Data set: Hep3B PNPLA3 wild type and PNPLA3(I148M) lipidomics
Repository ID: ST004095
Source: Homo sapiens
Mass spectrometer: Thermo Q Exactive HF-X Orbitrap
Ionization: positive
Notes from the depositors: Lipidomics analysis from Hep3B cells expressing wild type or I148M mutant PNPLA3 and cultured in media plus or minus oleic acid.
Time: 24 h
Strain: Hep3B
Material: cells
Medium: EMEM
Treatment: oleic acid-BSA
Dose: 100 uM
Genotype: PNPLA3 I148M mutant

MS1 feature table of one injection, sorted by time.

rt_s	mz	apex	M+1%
947	838.6747	1.6e6	-
947	833.1590	1.2e6	-
947	814.8028	7.4e5	-
947	673.5273	5.2e5	-
948	774.6373	3.1e6	51
948	813.6140	2.4e6	-
948	813.5414	9.0e5	-
949	633.5801	1.6e6	46
949	782.5673	1.2e6	-
949	939.8467	1.2e6	86
949	1587.2782	7.4e5	116
949	1444.2026	6.1e5	-
949	447.3339	5.9e5	-
950	659.5967	1.8e6	47
950	822.5966	1.4e6	54
950	796.5833	1.4e6	39
950	1613.2895	8.8e5	120
950	750.6281	7.1e5	-
950	841.6954	6.4e5	-
951	668.5920	2.4e6	-
951	1355.8770	6.2e5	-
951	684.5689	5.5e5	-
952	1122.7870	5.1e6	67
952	848.6141	2.3e6	46
952	629.6058	1.8e6	-
952	1139.8116	1.0e6	55
952	1470.2167	6.8e5	64
952	1455.2548	6.7e5	96
952	1277.1316	6.5e5	108
953	664.5872	3.3e6	-
953	664.6346	2.8e6	-
953	658.5511	1.9e6	35
953	652.5873	1.8e6	56
953	748.5840	1.2e6	39
953	1144.7687	1.0e6	-
953	1262.1705	8.7e5	75
953	673.5178	7.8e5	-
953	584.5759	7.3e5	-
953	353.3047	5.2e5	-
954	766.6550	4.0e6	54
954	690.6030	2.7e6	59
954	669.5428	2.2e6	44
954	657.5430	1.4e6	-
954	1251.1167	9.0e5	-
954	339.2891	8.5e5	-
954	327.2891	5.4e5	-
954	673.5768	5.2e5	-
955	806.6477	4.7e6	47
955	631.5269	2.0e6	45
955	695.5583	1.6e6	47
955	246.1012	1.2e6	-
955	685.5159	1.0e6	52
955	711.5320	6.1e5	-
955	1154.8136	5.8e5	68
955	626.5714	1.5e6	45
955	647.5012	8.2e5	-
955	1178.8130	6.6e5	88
955	872.6422	5.6e5	-
955	230.1237	5.6e5	-
956	468.3894	7.2e5	-
957	716.6183	7.2e6	55
957	721.5738	3.6e6	51
957	737.5470	1.6e6	53
958	824.6521	4.4e6	47
958	838.6294	2.7e6	49
959	864.6458	1.9e6	-
959	872.6130	5.2e5	-
961	876.6453	9.2e5	79
961	794.1703	5.9e5	-
961	781.2454	5.5e5	-
962	839.6999	4.7e6	63
962	865.6490	1.1e6	-
962	845.6716	8.2e5	-
963	850.6686	3.5e6	-
963	666.6370	6.4e5	61
966	1006.8596	8.4e5	-
967	1339.8821	4.3e6	77
967	892.6789	1.8e6	-
967	1361.8642	1.6e6	83
967	868.6782	1.4e6	62
967	540.4468	1.3e6	-
968	790.6307	5.9e6	46
968	593.5976	4.6e6	45
968	678.6506	2.9e6	42
968	1356.9089	2.1e6	89
968	851.6735	1.9e6	29
968	672.5679	1.1e6	56
968	960.7346	1.0e6	49
968	1290.2002	5.8e5	78
970	810.6846	2.9e6	64
970	832.6633	2.1e6	54
970	615.5799	1.0e6	-
971	1152.7978	3.4e6	69
971	893.6821	1.2e6	-
971	846.5938	6.6e5	63
971	598.5921	5.8e5	46
971	1174.7789	5.8e5	72
971	721.5771	5.2e5	47
972	695.5583	7.7e5	57
973	1162.8184	1.4e6	60
